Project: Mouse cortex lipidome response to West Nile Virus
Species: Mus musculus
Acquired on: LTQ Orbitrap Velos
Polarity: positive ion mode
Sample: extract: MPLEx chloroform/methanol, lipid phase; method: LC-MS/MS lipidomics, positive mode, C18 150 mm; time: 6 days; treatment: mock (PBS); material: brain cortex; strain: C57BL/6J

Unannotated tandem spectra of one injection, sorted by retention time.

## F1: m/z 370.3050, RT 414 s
(159.854, 6)
(180.099, 7)
(181.017, 6)
(194.114, 25)
(281.213, 6)
(316.221, 9)
(328.081, 13)
(334.234, 100)
(356.137, 5)

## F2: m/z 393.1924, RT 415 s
(171.091, 6)
(185.171, 3)
(222.095, 6)
(240.013, 48)
(292.145, 7)
(293.064, 4)
(309.136, 5)
(337.065, 4)
(357.228, 9)
(358.117, 4)
(375.163, 100)
(376.192, 15)

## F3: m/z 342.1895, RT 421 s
(135.109, 6)
(149.017, 9)
(156.112, 5)
(158.197, 15)
(170.214, 16)
(211.182, 11)
(226.188, 29)
(244.218, 12)
(249.210, 23)
(262.018, 15)
(296.348, 23)
(299.083, 10)
(306.336, 28)
(307.133, 41)
(324.249, 100)
(325.182, 75)
(325.955, 6)
(327.103, 22)

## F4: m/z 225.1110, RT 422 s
(55.082, 13)
(80.999, 34)
(99.102, 10)
(107.021, 5)
(123.111, 3)
(125.117, 10)
(133.015, 3)
(135.153, 6)
(153.044, 100)
(155.166, 3)
(169.097, 3)
(179.166, 9)
(189.164, 16)
(197.127, 5)
(207.142, 15)
(208.142, 17)

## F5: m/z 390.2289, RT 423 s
(140.072, 5)
(170.113, 5)
(185.159, 6)
(206.047, 9)
(251.186, 4)
(307.189, 69)
(352.291, 3)
(354.255, 4)
(372.248, 12)
(373.221, 100)

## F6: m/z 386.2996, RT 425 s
(214.248, 5)
(272.054, 5)
(280.103, 4)
(294.025, 4)
(302.179, 6)
(305.160, 5)
(311.714, 16)
(323.311, 6)
(328.274, 11)
(331.137, 6)
(339.350, 6)
(350.132, 21)
(351.329, 7)
(359.282, 6)
(366.768, 9)
(368.280, 16)
(369.190, 73)
(386.301, 100)

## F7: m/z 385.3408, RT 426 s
(171.039, 10)
(177.223, 13)
(181.102, 18)
(242.304, 11)
(251.195, 13)
(292.251, 17)
(294.276, 14)
(296.821, 20)
(299.370, 11)
(325.196, 16)
(340.123, 23)
(341.251, 12)
(350.193, 28)
(351.273, 24)
(352.272, 13)
(358.107, 13)
(367.306, 100)
(368.328, 32)

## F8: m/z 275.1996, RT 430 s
(85.092, 11)
(121.053, 13)
(147.094, 13)
(151.121, 17)
(159.127, 19)
(163.115, 36)
(165.042, 9)
(175.105, 8)
(177.118, 40)
(191.208, 13)
(207.204, 15)
(229.232, 21)
(233.247, 9)
(239.184, 12)
(241.253, 10)
(247.261, 90)
(257.164, 100)
(258.236, 18)

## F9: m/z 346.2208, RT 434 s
(112.973, 90)
(137.048, 4)
(155.078, 7)
(169.090, 11)
(172.117, 23)
(176.090, 3)
(200.079, 9)
(223.016, 4)
(229.163, 11)
(245.082, 4)
(246.215, 5)
(275.252, 5)
(301.144, 100)
(302.197, 9)
(311.019, 11)
(314.284, 5)
(318.183, 6)
(328.248, 18)

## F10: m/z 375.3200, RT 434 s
(202.164, 5)
(278.144, 24)
(294.237, 6)
(310.215, 3)
(312.251, 24)
(330.185, 100)
(357.282, 9)

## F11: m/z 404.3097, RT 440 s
(199.131, 3)
(261.081, 8)
(321.126, 17)
(341.166, 7)
(344.266, 4)
(358.167, 4)
(359.227, 100)
(368.125, 7)
(372.157, 37)
(386.245, 30)
(387.142, 34)

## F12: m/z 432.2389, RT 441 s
(137.012, 8)
(185.091, 4)
(247.010, 44)
(261.008, 100)
(279.222, 13)
(296.177, 34)
(318.963, 3)
(319.954, 4)
(320.889, 10)
(321.932, 5)
(322.879, 6)
(377.161, 3)
(414.186, 58)
(415.254, 61)

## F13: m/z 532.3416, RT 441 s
(221.110, 57)
(222.113, 47)
(223.105, 47)
(275.200, 4)
(276.203, 3)
(292.226, 2)
(293.210, 2)
(293.230, 2)
(514.332, 2)
(532.341, 100)

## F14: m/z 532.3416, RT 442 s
(221.139, 76)
(222.056, 81)
(223.057, 100)
(276.264, 5)
(292.258, 9)
(293.244, 9)
(294.278, 5)
(318.230, 5)
(416.221, 7)
(474.415, 11)
(487.239, 22)
(488.533, 6)
(496.322, 8)
(497.287, 5)
(500.490, 12)
(513.709, 13)
(514.471, 43)
(515.299, 19)

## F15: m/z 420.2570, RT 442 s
(171.149, 29)
(180.101, 13)
(184.111, 8)
(220.089, 20)
(221.064, 7)
(221.091, 7)
(222.085, 100)
(223.092, 21)
(224.101, 9)
(234.085, 10)
(249.095, 84)
(250.079, 30)
(262.119, 8)
(263.111, 81)
(265.191, 21)
(267.206, 65)
(402.158, 7)
(402.210, 23)

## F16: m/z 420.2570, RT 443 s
(215.135, 5)
(222.094, 4)
(249.022, 16)
(263.011, 25)
(267.198, 7)
(276.177, 7)
(294.256, 6)
(310.208, 6)
(312.337, 4)
(335.256, 5)
(357.268, 15)
(374.319, 4)
(375.182, 100)
(375.868, 4)
(388.210, 5)
(389.205, 5)
(402.204, 26)
(403.185, 18)

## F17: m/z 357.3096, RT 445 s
(172.103, 21)
(212.136, 10)
(245.152, 3)
(276.203, 12)
(294.217, 69)
(312.209, 100)
(339.306, 6)

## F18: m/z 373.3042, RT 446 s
(155.144, 5)
(170.155, 4)
(172.168, 11)
(193.053, 26)
(202.198, 6)
(210.083, 69)
(216.193, 4)
(224.111, 12)
(275.229, 4)
(292.199, 18)
(293.260, 4)
(294.285, 8)
(310.193, 61)
(327.039, 3)
(328.224, 100)
(355.324, 7)
(357.036, 8)

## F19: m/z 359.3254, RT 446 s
(185.022, 19)
(193.110, 10)
(210.068, 86)
(211.026, 27)
(276.335, 3)
(277.308, 6)
(278.211, 11)
(293.318, 8)
(294.265, 26)
(295.180, 5)
(296.201, 41)
(311.194, 3)
(312.262, 13)
(313.257, 3)
(314.248, 26)
(324.120, 15)
(341.146, 30)
(342.158, 100)

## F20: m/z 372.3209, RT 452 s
(93.022, 22)
(149.915, 20)
(178.890, 20)
(221.828, 22)
(225.258, 20)
(286.008, 57)
(295.084, 20)
(334.233, 100)
(356.069, 87)
(358.116, 20)
(370.261, 22)

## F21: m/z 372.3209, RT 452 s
(129.028, 4)
(146.868, 6)
(227.053, 4)
(259.204, 8)
(260.212, 9)
(291.160, 9)
(307.198, 4)
(309.201, 11)
(309.949, 8)
(314.239, 8)
(326.254, 15)
(327.200, 74)
(334.251, 23)
(336.278, 5)
(340.226, 6)
(354.281, 26)
(355.420, 14)
(356.068, 100)

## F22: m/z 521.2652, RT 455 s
(210.080, 10)
(293.158, 11)
(294.277, 10)
(306.141, 10)
(318.230, 13)
(319.230, 6)
(334.199, 37)
(336.067, 7)
(350.150, 21)
(444.177, 13)
(445.455, 8)
(463.289, 57)
(476.266, 9)
(485.396, 25)
(486.477, 9)
(489.371, 16)
(503.304, 100)
(504.369, 36)

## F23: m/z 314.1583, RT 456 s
(182.076, 7)
(225.021, 9)
(278.218, 11)
(279.201, 8)
(296.199, 100)
(297.120, 13)

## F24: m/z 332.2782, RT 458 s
(158.011, 7)
(172.069, 6)
(235.117, 5)
(261.272, 3)
(278.344, 7)
(279.184, 6)
(287.255, 5)
(294.288, 3)
(296.208, 100)
(297.331, 4)
(305.118, 4)
(314.392, 39)
(315.264, 5)

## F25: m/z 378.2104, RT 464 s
(140.107, 1)
(156.038, 2)
(157.133, 1)
(171.148, 1)
(184.111, 1)
(208.069, 2)
(221.092, 1)
(222.085, 23)
(223.092, 1)
(223.180, 13)
(249.114, 2)
(251.112, 2)
(281.121, 1)
(295.138, 4)
(347.169, 2)
(360.300, 1)
(361.183, 2)
(378.211, 100)

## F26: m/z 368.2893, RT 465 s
(94.026, 4)
(138.051, 4)
(152.068, 34)
(166.083, 16)
(180.099, 28)
(194.114, 100)
(196.095, 4)
(210.109, 6)
(220.130, 4)
(252.119, 9)
(266.135, 16)
(292.224, 4)
(309.205, 9)
(332.219, 36)
(334.234, 16)
(336.212, 5)
(350.105, 4)
(350.228, 6)

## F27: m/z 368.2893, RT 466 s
(152.052, 17)
(166.052, 24)
(179.956, 32)
(194.097, 88)
(196.099, 21)
(210.115, 16)
(240.114, 22)
(252.106, 19)
(254.046, 15)
(266.121, 13)
(309.183, 16)
(310.277, 30)
(323.273, 22)
(332.193, 20)
(334.215, 44)
(336.186, 16)
(350.267, 100)
(351.230, 37)

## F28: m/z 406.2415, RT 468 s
(141.961, 3)
(199.166, 7)
(201.089, 6)
(205.948, 3)
(208.007, 4)
(225.237, 3)
(276.088, 10)
(322.173, 6)
(323.168, 35)
(343.217, 19)
(359.232, 3)
(361.300, 21)
(370.066, 4)
(374.229, 3)
(388.222, 20)
(389.162, 74)
(390.088, 4)
(406.247, 100)

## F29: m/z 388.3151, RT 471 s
(123.117, 18)
(127.100, 14)
(146.899, 13)
(177.159, 13)
(200.118, 15)
(238.118, 14)
(242.863, 15)
(243.211, 23)
(261.221, 59)
(278.246, 72)
(279.230, 100)
(295.843, 12)
(296.253, 31)
(334.214, 13)
(334.233, 15)
(352.245, 99)
(359.165, 16)
(370.251, 51)

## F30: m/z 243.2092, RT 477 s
(121.093, 17)
(122.995, 8)
(131.017, 50)
(131.897, 5)
(133.019, 15)
(135.114, 11)
(145.105, 52)
(150.080, 11)
(159.144, 69)
(161.100, 62)
(173.052, 100)
(173.785, 5)
(187.159, 31)
(201.175, 50)
(215.208, 11)
(226.128, 9)

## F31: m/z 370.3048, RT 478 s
(117.017, 6)
(125.976, 6)
(160.100, 6)
(220.129, 11)
(269.285, 7)
(301.074, 6)
(328.080, 9)
(334.234, 100)
(350.062, 6)

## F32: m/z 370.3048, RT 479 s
(143.087, 4)
(227.217, 4)
(242.179, 4)
(291.324, 8)
(294.184, 33)
(306.273, 16)
(307.077, 5)
(311.252, 6)
(312.263, 23)
(317.239, 4)
(324.336, 7)
(325.215, 28)
(328.202, 9)
(332.225, 9)
(334.207, 100)
(338.310, 15)
(352.254, 25)
(353.225, 15)

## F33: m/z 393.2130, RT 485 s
(168.151, 5)
(185.058, 16)
(245.120, 6)
(253.105, 6)
(275.162, 9)
(291.241, 9)
(292.186, 36)
(293.193, 6)
(309.260, 12)
(337.020, 50)
(340.290, 6)
(345.215, 48)
(346.151, 5)
(348.652, 7)
(357.166, 5)
(358.146, 6)
(375.214, 27)
(376.229, 100)

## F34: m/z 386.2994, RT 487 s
(190.112, 3)
(211.158, 4)
(228.109, 4)
(276.281, 10)
(292.353, 4)
(305.153, 4)
(323.265, 100)
(324.195, 3)
(328.177, 25)
(332.316, 6)
(341.250, 40)
(350.254, 10)
(351.316, 6)
(368.436, 19)

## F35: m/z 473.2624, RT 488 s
(296.298, 13)
(359.306, 10)
(360.267, 15)
(367.339, 9)
(373.276, 9)
(374.759, 14)
(394.328, 10)
(415.229, 15)
(421.281, 15)
(427.717, 17)
(428.376, 22)
(436.948, 19)
(437.731, 10)
(438.486, 17)
(439.314, 17)
(454.034, 16)
(455.342, 71)
(456.288, 100)

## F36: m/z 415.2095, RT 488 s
(119.018, 100)
(127.080, 7)
(133.065, 5)
(247.102, 4)
(277.098, 10)
(279.098, 4)
(295.097, 31)
(379.212, 4)
(397.299, 6)

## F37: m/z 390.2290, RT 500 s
(154.033, 4)
(184.008, 26)
(206.133, 5)
(219.983, 70)
(237.122, 100)
(293.188, 52)
(307.128, 4)
(342.305, 7)
(359.151, 45)
(372.286, 4)
(373.157, 18)

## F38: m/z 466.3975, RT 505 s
(171.086, 4)
(281.225, 23)
(307.224, 4)
(310.233, 9)
(313.292, 4)
(324.235, 100)
(325.172, 5)
(448.389, 25)
(449.314, 12)

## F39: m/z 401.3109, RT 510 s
(170.175, 10)
(195.021, 64)
(201.026, 11)
(205.163, 14)
(207.130, 19)
(217.102, 9)
(219.984, 12)
(236.080, 92)
(255.286, 14)
(268.027, 27)
(298.891, 11)
(356.265, 9)
(357.307, 11)
(365.360, 56)
(366.248, 17)
(383.298, 100)
(384.224, 54)
(385.340, 13)

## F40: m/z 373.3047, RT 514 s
(139.054, 4)
(149.046, 10)
(156.030, 7)
(166.092, 9)
(179.143, 5)
(194.117, 3)
(198.148, 10)
(208.179, 3)
(247.152, 6)
(257.238, 5)
(274.167, 7)
(275.157, 100)
(292.184, 50)
(293.243, 11)
(310.260, 6)
(328.241, 27)
(355.268, 13)
(357.191, 4)

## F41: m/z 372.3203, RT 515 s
(147.030, 6)
(223.061, 4)
(241.150, 9)
(242.241, 4)
(256.109, 6)
(259.211, 9)
(260.133, 25)
(291.257, 3)
(292.323, 3)
(309.288, 17)
(314.128, 4)
(327.298, 33)
(334.269, 18)
(336.247, 5)
(354.208, 12)
(356.010, 100)

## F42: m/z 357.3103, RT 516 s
(167.212, 8)
(168.111, 25)
(170.135, 13)
(172.089, 32)
(182.024, 61)
(196.071, 52)
(200.072, 46)
(214.035, 38)
(224.217, 13)
(227.130, 12)
(268.988, 21)
(285.256, 49)
(292.234, 93)
(294.281, 100)
(312.314, 26)
(329.218, 9)
(339.200, 56)
(340.206, 13)

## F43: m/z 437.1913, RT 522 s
(212.841, 5)
(293.343, 7)
(295.166, 6)
(322.852, 63)
(324.931, 100)
(325.869, 6)
(326.962, 5)
(352.331, 8)
(374.111, 9)
(377.215, 7)
(384.429, 7)
(392.212, 21)
(402.387, 25)
(405.286, 5)
(409.131, 7)
(418.365, 12)
(419.306, 69)
(420.269, 71)

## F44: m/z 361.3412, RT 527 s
(167.102, 9)
(176.154, 17)
(188.102, 10)
(206.079, 11)
(218.040, 8)
(232.096, 14)
(278.105, 14)
(301.139, 29)
(309.275, 19)
(316.336, 19)
(317.202, 11)
(329.016, 16)
(329.885, 22)
(343.234, 100)
(344.212, 13)
(345.329, 12)
(352.783, 17)
(359.259, 14)

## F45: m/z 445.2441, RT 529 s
(221.046, 5)
(261.287, 7)
(280.232, 5)
(292.289, 6)
(309.347, 6)
(360.309, 27)
(381.386, 5)
(382.378, 5)
(392.212, 6)
(396.880, 5)
(409.332, 7)
(410.301, 29)
(411.337, 6)
(413.274, 24)
(426.666, 6)
(427.359, 64)
(428.325, 100)
(429.173, 15)

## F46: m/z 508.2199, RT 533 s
(194.990, 9)
(320.286, 4)
(323.270, 4)
(336.199, 3)
(337.311, 3)
(463.138, 100)
(464.226, 3)
(489.389, 12)
(490.367, 26)
(491.389, 5)

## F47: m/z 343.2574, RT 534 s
(172.177, 30)
(179.945, 6)
(181.086, 6)
(185.046, 5)
(186.152, 16)
(195.150, 53)
(200.159, 15)
(208.091, 11)
(214.191, 5)
(225.213, 7)
(267.329, 5)
(277.307, 6)
(294.282, 45)
(295.237, 18)
(296.127, 7)
(315.182, 7)
(325.238, 100)
(326.009, 5)

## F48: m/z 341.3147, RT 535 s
(141.077, 12)
(171.050, 6)
(188.136, 5)
(242.102, 26)
(249.105, 12)
(276.256, 18)
(282.203, 14)
(293.238, 10)
(297.109, 5)
(299.020, 7)
(305.304, 10)
(306.013, 10)
(310.248, 10)
(314.199, 9)
(323.316, 35)
(324.274, 46)
(341.314, 100)

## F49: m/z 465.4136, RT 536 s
(281.234, 21)
(295.250, 8)
(310.194, 21)
(324.303, 6)
(409.180, 6)
(430.379, 6)
(431.385, 6)
(447.358, 29)
(448.378, 100)
(449.379, 13)
(465.409, 51)

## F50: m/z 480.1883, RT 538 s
(292.226, 4)
(293.133, 4)
(309.351, 7)
(423.220, 3)
(424.150, 7)
(435.353, 7)
(444.363, 5)
(445.356, 3)
(461.426, 21)
(462.357, 100)
(463.157, 86)

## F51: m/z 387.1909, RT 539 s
(175.015, 13)
(176.018, 5)
(231.077, 5)
(232.080, 4)
(275.067, 5)
(276.070, 7)
(331.129, 26)
(332.133, 100)

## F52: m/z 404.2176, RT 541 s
(140.025, 6)
(158.891, 4)
(170.096, 10)
(182.155, 4)
(199.179, 6)
(206.072, 23)
(221.110, 20)
(222.111, 6)
(281.993, 4)
(309.740, 3)
(321.171, 100)
(370.191, 11)
(381.056, 4)
(386.263, 6)
(387.219, 53)

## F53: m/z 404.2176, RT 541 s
(170.100, 14)
(201.181, 15)
(205.967, 7)
(221.203, 6)
(222.031, 8)
(223.038, 9)
(290.205, 9)
(319.194, 6)
(321.092, 66)
(349.305, 6)
(361.037, 8)
(367.921, 9)
(369.166, 7)
(372.151, 7)
(386.081, 49)
(387.301, 100)
(388.132, 6)
(402.195, 8)

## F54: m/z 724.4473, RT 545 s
(336.213, 6)
(337.160, 9)
(338.170, 100)
(350.256, 4)
(381.081, 6)
(395.171, 5)
(397.120, 6)
(427.337, 3)
(539.400, 5)
(596.370, 4)
(625.715, 3)
(626.637, 6)
(648.315, 4)
(661.499, 4)
(666.467, 12)
(706.369, 23)
(710.766, 4)
(724.450, 29)

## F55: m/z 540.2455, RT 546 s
(181.025, 3)
(283.108, 4)
(313.119, 12)
(369.181, 31)
(439.127, 52)
(495.190, 100)

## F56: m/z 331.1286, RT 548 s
(83.099, 12)
(174.969, 70)
(181.096, 8)
(227.054, 8)
(231.110, 41)
(275.014, 100)
(313.273, 3)

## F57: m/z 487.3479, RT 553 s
(192.130, 1)
(206.934, 1)
(208.097, 1)
(246.090, 1)
(288.195, 1)
(316.243, 1)
(318.258, 1)
(319.272, 1)
(374.198, 15)
(375.230, 3)
(424.198, 1)
(441.403, 1)
(442.321, 1)
(452.490, 1)
(468.341, 1)
(469.295, 5)
(470.293, 4)
(487.355, 100)

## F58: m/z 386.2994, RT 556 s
(199.155, 7)
(242.045, 4)
(254.188, 3)
(259.203, 4)
(260.066, 6)
(276.239, 9)
(294.339, 13)
(295.313, 17)
(323.149, 35)
(328.223, 12)
(330.108, 6)
(331.098, 100)
(341.200, 51)
(350.260, 9)
(368.284, 16)
(369.300, 11)
(377.842, 5)
(386.297, 13)

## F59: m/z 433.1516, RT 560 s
(215.112, 7)
(223.003, 8)
(244.930, 10)
(279.083, 28)
(320.952, 42)
(322.906, 9)
(335.190, 12)
(377.088, 76)
(387.203, 14)
(388.186, 100)
(397.386, 4)
(416.382, 4)

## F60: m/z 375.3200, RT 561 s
(155.128, 15)
(170.121, 7)
(172.116, 52)
(330.177, 100)
(357.317, 5)
